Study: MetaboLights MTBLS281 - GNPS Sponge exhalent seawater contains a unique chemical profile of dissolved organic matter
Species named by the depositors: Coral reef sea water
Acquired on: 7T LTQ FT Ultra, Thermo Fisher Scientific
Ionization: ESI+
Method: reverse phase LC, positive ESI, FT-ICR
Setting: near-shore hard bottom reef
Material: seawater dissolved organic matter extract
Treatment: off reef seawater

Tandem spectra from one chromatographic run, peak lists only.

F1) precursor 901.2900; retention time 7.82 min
891.425 11
884.410 13
883.252 100
882.594 82
878.694 21
874.561 8
865.229 19
864.490 32
863.750 25
857.333 39
856.549 16
855.052 12
851.576 7
849.284 13
836.487 17
828.680 10
827.287 37
822.022 19
785.158 8
769.742 11
747.072 9
733.474 15
723.248 11
711.555 12
665.154 7
638.016 9
625.721 7
555.185 7
550.594 8
544.242 14
521.795 18
519.070 8
442.239 7
440.521 12
404.172 11
402.247 9

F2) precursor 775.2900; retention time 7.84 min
758.267 9
757.561 23
757.029 100
742.705 3
739.466 7
731.960 3
731.310 9
730.696 4
729.137 3
721.148 6
712.904 12
712.237 4
695.209 4
677.882 4
667.626 2
650.317 2
594.223 3
589.504 2
559.019 2
522.042 2
438.398 2
430.266 2
405.220 2
331.408 3
231.090 2

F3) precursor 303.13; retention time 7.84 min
293.897 4
288.078 3
286.114 18
285.114 100
284.209 35
275.118 8
274.189 5
273.106 3
272.173 3
271.251 4
268.291 3
267.185 7
266.093 3
260.125 6
259.071 14
258.058 9
257.054 9
256.156 8
245.143 3
244.058 6
243.140 16
242.113 3
241.165 16
240.168 3
239.058 4
231.266 3
226.248 3
224.978 4
217.035 6
216.187 3
215.020 3
214.253 3
202.082 3
189.925 3
188.961 2
183.078 3

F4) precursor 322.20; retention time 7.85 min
313.109 4
305.106 15
304.100 100
294.201 4
290.255 4
287.132 3
286.216 10
278.152 12
277.180 2
276.161 20
264.226 3
262.952 3
262.153 9
260.106 4
258.153 4
248.206 4
234.141 4
232.090 2
230.174 5
207.979 4
201.109 3

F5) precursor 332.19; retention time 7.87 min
332.187 100
322.916 3
315.068 13
314.180 67
313.139 3
305.213 2
304.174 9
302.176 2
297.129 2
296.182 10
290.215 3
289.164 3
288.191 12
287.119 4
286.192 13
274.029 2
273.144 2
272.225 9
271.317 2
270.079 6
268.189 4
260.211 3
259.093 2
258.108 5
244.188 2
243.118 2
232.147 2
230.189 3
226.226 2
218.150 2
216.182 2
215.118 2
200.971 2
190.162 2
173.946 2
162.090 2

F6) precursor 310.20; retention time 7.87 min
301.137 3
293.105 8
292.071 100
291.216 6
282.251 5
280.152 3
275.161 4
274.118 10
268.224 2
267.187 2
266.315 7
265.810 5
265.124 5
264.174 13
250.154 10
248.113 12
247.021 2
246.078 5
238.158 3
234.099 2
230.001 2
229.153 2
222.119 3
212.177 2
207.988 4
168.203 2
154.179 3

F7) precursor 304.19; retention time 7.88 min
287.026 18
286.147 100
285.332 4
276.193 5
275.220 2
274.238 3
273.292 2
272.036 3
268.123 5
262.098 3
261.289 2
260.085 38
259.158 4
258.079 13
257.222 2
245.118 4
244.115 9
243.226 4
242.115 6
232.181 3
231.134 2
230.182 5
218.237 5
217.050 3
216.213 4
197.181 3
190.134 11

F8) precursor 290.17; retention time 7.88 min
290.169 78
281.067 5
275.258 6
273.103 13
272.032 100
271.213 7
262.182 17
261.075 3
260.189 5
258.991 2
257.974 9
255.033 3
254.201 5
252.105 3
248.144 4
246.069 17
245.216 4
244.243 21
243.101 3
234.213 3
233.152 3
232.117 4
231.133 5
230.072 15
229.129 3
228.160 7
225.740 4
219.981 4
217.971 4
216.043 6
214.216 4
205.020 2
202.036 2
190.052 5
163.041 2
146.100 2

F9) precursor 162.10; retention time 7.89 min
147.141 4
144.048 2
137.903 3
134.169 3
119.930 100
118.916 35

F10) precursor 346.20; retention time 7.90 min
329.127 26
328.176 100
327.253 5
318.197 9
316.247 4
314.137 4
311.034 5
310.100 12
303.155 4
302.143 27
301.137 6
300.134 24
288.277 11
287.044 6
286.155 12
285.191 5
284.256 8
282.224 3
274.275 8
272.141 9
269.179 3
260.119 7
259.132 3
258.269 6
256.113 4
249.185 3
248.144 13
245.184 3
244.070 4
242.103 4
234.213 4
232.087 3
230.148 3
229.248 4
216.033 3
213.947 3

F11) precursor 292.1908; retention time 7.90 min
276.112 5
275.106 100
274.230 17
265.164 4
264.225 4
263.094 2
262.117 2
261.022 3
257.139 3
249.113 7
248.203 4
247.158 9
246.104 5
234.138 3
233.107 3
232.128 4
231.107 9
230.266 2
218.039 2
195.086 3
193.056 3
178.143 2
177.084 10
175.005 3
146.993 7
119.040 3
99.945 3

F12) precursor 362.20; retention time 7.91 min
353.731 3
353.166 3
345.087 31
344.143 100
343.120 16
334.137 6
332.111 3
331.256 3
330.100 3
327.072 4
326.135 10
325.241 3
319.194 14
318.167 88
317.231 15
316.155 15
315.189 2
304.216 4
303.244 4
302.129 6
301.197 7
300.221 13
299.110 4
298.155 5
289.011 3
288.156 3
280.033 3
276.151 5
274.204 4
272.118 6
264.203 3
258.153 2
246.127 4
244.135 3
218.177 3
202.218 3
